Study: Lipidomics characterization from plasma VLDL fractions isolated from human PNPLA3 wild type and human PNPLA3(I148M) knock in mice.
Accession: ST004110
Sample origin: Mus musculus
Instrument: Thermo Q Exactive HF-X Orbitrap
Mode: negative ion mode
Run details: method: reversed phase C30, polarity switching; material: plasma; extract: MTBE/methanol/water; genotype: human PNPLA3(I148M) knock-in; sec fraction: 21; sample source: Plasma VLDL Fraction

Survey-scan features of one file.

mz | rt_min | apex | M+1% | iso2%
207.9309 | 7.20 | 2.6e5 | - | -
506.8969 | 7.20 | 2.2e5 | - | -
572.8879 | 7.22 | 3.5e5 | 24 | -
465.3047 | 7.23 | 1.2e6 | 30 | -
249.0409 | 7.26 | 4.5e5 | - | -
249.0450 | 7.29 | 8.7e5 | - | -
606.8491 | 7.32 | 3.2e5 | - | -
813.5992 | 7.33 | 3.4e5 | 49 | -
745.6117 | 7.35 | 1.7e6 | 50 | -
588.9002 | 7.35 | 2.8e5 | - | -
726.6460 | 7.35 | 2.4e5 | 33 | -
248.8978 | 7.38 | 7.6e5 | - | -
725.6428 | 7.41 | 4.8e5 | - | -
622.8617 | 7.41 | 3.2e5 | - | -
656.8232 | 7.41 | 2.6e5 | - | -
249.0411 | 7.42 | 5.1e5 | - | -
248.9537 | 7.59 | 4.4e5 | - | -
249.0019 | 7.64 | 3.0e5 | - | -
562.8746 | 7.67 | 3.8e5 | - | -
210.8838 | 7.67 | 2.8e5 | - | -
248.9017 | 7.73 | 8.9e5 | - | -
249.0061 | 7.73 | 3.6e5 | - | -
249.0419 | 7.81 | 5.5e5 | - | -
248.9056 | 7.85 | 5.3e5 | - | -
434.0472 | 7.85 | 2.3e5 | 31 | 66
248.8996 | 7.92 | 8.4e5 | - | -
249.0422 | 8.06 | 6.8e5 | - | -
248.9410 | 8.07 | 3.3e5 | - | -
249.0020 | 8.43 | 3.1e5 | - | -
562.8746 | 8.51 | 2.4e5 | - | -
248.9000 | 8.56 | 8.7e5 | - | -
249.0506 | 8.56 | 3.4e5 | - | -
249.0487 | 8.71 | 7.4e5 | - | -
248.9011 | 8.74 | 8.1e5 | - | -
248.9449 | 8.74 | 3.7e5 | - | -
248.9408 | 8.81 | 3.4e5 | - | -
248.9031 | 8.84 | 8.1e5 | - | -
350.8675 | 8.84 | 3.3e5 | - | -
249.0470 | 8.93 | 8.1e5 | - | -
248.8969 | 8.93 | 5.2e5 | - | -
248.9448 | 9.02 | 3.1e5 | - | -
248.8994 | 9.03 | 8.0e5 | - | -
249.0509 | 9.03 | 2.7e5 | - | -
248.9016 | 9.15 | 8.1e5 | - | -
249.0418 | 9.16 | 5.4e5 | - | -
249.0425 | 9.34 | 7.0e5 | - | -
248.9024 | 9.41 | 8.5e5 | - | -
248.9408 | 9.47 | 3.5e5 | - | -
248.9493 | 9.55 | 2.4e5 | - | -
231.9316 | 9.75 | 8.5e5 | - | -
212.9106 | 9.75 | 5.9e5 | - | -
233.9309 | 9.75 | 2.3e5 | - | -
316.9483 | 9.80 | 2.5e5 | - | -
249.0411 | 9.84 | 3.8e5 | - | -
248.9494 | 10.05 | 2.5e5 | - | -
249.0460 | 10.20 | 8.9e5 | - | -
248.9448 | 10.20 | 3.2e5 | - | -
701.5856 | 10.20 | 3.0e5 | - | -
248.9017 | 10.28 | 8.8e5 | - | -
248.9494 | 10.28 | 2.3e5 | - | -
248.8973 | 10.36 | 6.5e5 | - | -
312.9112 | 10.48 | 4.0e5 | - | -
249.0454 | 10.51 | 8.8e5 | - | -
248.9494 | 10.52 | 2.4e5 | - | -
248.9853 | 10.58 | 1.0e6 | - | -
248.9004 | 10.61 | 8.7e5 | - | -
249.0018 | 10.61 | 3.1e5 | - | -
248.8964 | 10.71 | 3.2e5 | - | -
248.9012 | 10.79 | 8.7e5 | - | -
249.0408 | 10.79 | 3.4e5 | - | -
249.0442 | 10.86 | 8.9e5 | - | -
248.9020 | 10.92 | 8.6e5 | - | -
249.0492 | 10.93 | 6.9e5 | - | -
212.9106 | 10.95 | 5.5e5 | - | -
248.9538 | 10.95 | 4.0e5 | - | -
248.8978 | 10.99 | 7.9e5 | - | -
249.0449 | 11.11 | 8.7e5 | - | -
248.9537 | 11.11 | 4.4e5 | - | -
248.9446 | 11.17 | 3.7e5 | - | -
249.0427 | 11.21 | 6.8e5 | - | -
248.9020 | 11.26 | 8.7e5 | - | -
560.8760 | 11.26 | 2.9e5 | - | -
249.0060 | 11.29 | 3.6e5 | - | -
248.9407 | 11.30 | 3.7e5 | - | -
212.9107 | 11.39 | 2.8e5 | - | -
248.8973 | 11.45 | 6.7e5 | - | -
249.0019 | 11.51 | 3.4e5 | - | -
248.9025 | 11.71 | 8.3e5 | - | -
248.9496 | 11.74 | 2.7e5 | - | -
249.0444 | 11.77 | 8.8e5 | - | -
248.8976 | 11.92 | 7.6e5 | - | -
248.9053 | 11.95 | 4.6e5 | - | -
719.5879 | 12.01 | 3.0e5 | - | -
828.5640 | 12.01 | 2.5e5 | 45 | -
797.6042 | 12.02 | 1.1e6 | 57 | -
249.0485 | 12.07 | 7.4e5 | - | -
777.6353 | 12.15 | 2.7e5 | 46 | -
747.5678 | 12.17 | 8.7e5 | 48 | 15
850.5622 | 12.18 | 2.7e6 | 52 | 15
729.6168 | 12.23 | 4.0e6 | 51 | 14
709.6479 | 12.26 | 6.1e5 | 59 | -
548.8830 | 12.26 | 2.4e5 | - | -
538.8611 | 12.27 | 6.6e5 | 18 | -
470.9391 | 12.27 | 6.4e5 | 17 | -
280.9829 | 12.27 | 5.0e5 | - | -
506.8719 | 12.27 | 2.5e5 | - | -
262.0751 | 12.27 | 2.4e5 | - | -
472.9109 | 12.27 | 2.2e5 | - | -
516.9189 | 12.29 | 8.3e5 | - | -
506.8973 | 12.29 | 6.6e5 | 18 | -
344.9794 | 12.29 | 6.1e5 | - | -
536.8642 | 12.29 | 5.1e5 | - | -
384.9358 | 12.29 | 3.9e5 | - | -
248.9615 | 12.30 | 3.8e6 | 7 | -
396.8914 | 12.30 | 9.9e5 | - | -
248.9015 | 12.30 | 9.5e5 | - | -
502.9033 | 12.30 | 8.8e5 | - | -
552.8771 | 12.30 | 8.0e5 | 22 | 70
280.9399 | 12.30 | 6.3e5 | - | -
383.0800 | 12.30 | 5.4e5 | - | -
293.1762 | 12.30 | 4.3e5 | 20 | -
398.8866 | 12.30 | 3.9e5 | - | -
456.8979 | 12.30 | 3.4e5 | - | -
588.8355 | 12.30 | 3.1e5 | - | -
556.8707 | 12.30 | 2.8e5 | - | -
490.8587 | 12.30 | 2.7e5 | - | -
572.8220 | 12.30 | 2.3e5 | - | -
426.9682 | 12.32 | 1.3e6 | 11 | -
312.0429 | 12.32 | 1.1e6 | - | -
518.9158 | 12.32 | 9.1e5 | 20 | 73
550.8803 | 12.32 | 5.6e5 | 19 | -
484.9548 | 12.32 | 5.1e5 | - | -
458.8948 | 12.32 | 3.3e5 | - | -
472.9360 | 12.32 | 3.2e5 | - | -
782.6396 | 12.33 | 5.3e6 | 45 | 11
540.8586 | 12.33 | 4.7e5 | - | -
500.9066 | 12.33 | 3.7e5 | - | -
248.9492 | 12.33 | 2.8e5 | - | -
522.9098 | 12.33 | 2.4e5 | - | -
542.8556 | 12.33 | 2.3e5 | - | -
504.9004 | 12.35 | 9.7e5 | - | -
468.9420 | 12.35 | 6.3e5 | - | -
586.8382 | 12.35 | 3.6e5 | - | -
456.9606 | 12.35 | 3.4e5 | - | -
466.9448 | 12.35 | 3.0e5 | 32 | -
508.8940 | 12.35 | 2.9e5 | - | -
850.6264 | 12.35 | 2.5e5 | 62 | -
494.8528 | 12.35 | 2.4e5 | - | -
781.6331 | 12.35 | 2.4e5 | - | -
248.9450 | 12.36 | 3.2e5 | - | -
492.8561 | 12.36 | 3.0e5 | - | -
486.9520 | 12.36 | 2.6e5 | - | -
460.8920 | 12.36 | 2.2e5 | - | -
482.9578 | 12.38 | 4.8e5 | - | -
514.9216 | 12.38 | 3.0e5 | 25 | -
248.9050 | 12.39 | 7.0e5 | - | -
584.8409 | 12.39 | 2.8e5 | - | -
740.5481 | 12.40 | 7.8e6 | 45 | 11
739.5419 | 12.40 | 5.8e5 | - | -
249.0502 | 12.40 | 5.1e5 | - | -
808.5356 | 12.40 | 3.4e5 | 47 | -
249.0449 | 12.42 | 9.4e5 | - | -
248.9406 | 12.45 | 3.8e5 | - | -
762.5096 | 12.49 | 4.6e5 | 50 | -
248.9447 | 12.53 | 2.9e5 | - | -
346.8721 | 12.54 | 1.4e6 | - | -
348.8698 | 12.54 | 1.1e6 | - | -
560.8765 | 12.54 | 3.1e5 | - | -
358.8992 | 12.54 | 2.3e5 | - | -
826.5623 | 12.61 | 3.7e6 | 52 | 15
852.5776 | 12.70 | 4.9e5 | 56 | 24
249.0019 | 12.72 | 2.8e5 | - | -
248.8973 | 12.75 | 5.1e5 | - | -
249.0064 | 12.81 | 3.1e5 | - | -
248.9446 | 12.81 | 2.8e5 | - | -
249.0416 | 12.82 | 5.2e5 | - | -
802.5623 | 12.83 | 7.3e6 | 48 | 14
249.0499 | 12.83 | 5.9e5 | - | -
870.5498 | 12.85 | 3.2e5 | - | -
570.8907 | 12.86 | 2.6e5 | - | -
248.9407 | 12.88 | 3.0e5 | - | -
584.9063 | 12.88 | 2.3e5 | - | -
828.5776 | 12.92 | 6.4e5 | 52 | 15
212.9106 | 12.97 | 3.9e5 | - | -
352.8543 | 12.97 | 2.8e5 | - | -
358.8993 | 12.97 | 2.4e5 | - | -
346.8721 | 12.98 | 1.3e6 | - | -
348.8698 | 12.98 | 9.6e5 | - | -
248.8969 | 12.98 | 5.4e5 | - | -
356.9010 | 12.98 | 4.4e5 | - | -
560.8765 | 12.98 | 3.8e5 | - | -
249.0061 | 12.98 | 3.1e5 | - | -
562.8748 | 12.98 | 2.3e5 | - | -
249.0448 | 13.00 | 9.0e5 | - | -
248.9046 | 13.01 | 6.5e5 | - | -
249.0015 | 13.07 | 2.7e5 | - | -
248.9447 | 13.15 | 3.1e5 | - | -
560.8761 | 13.16 | 2.7e5 | - | -
504.9005 | 13.18 | 3.9e5 | - | -
865.5934 | 13.19 | 1.2e6 | 43 | 15
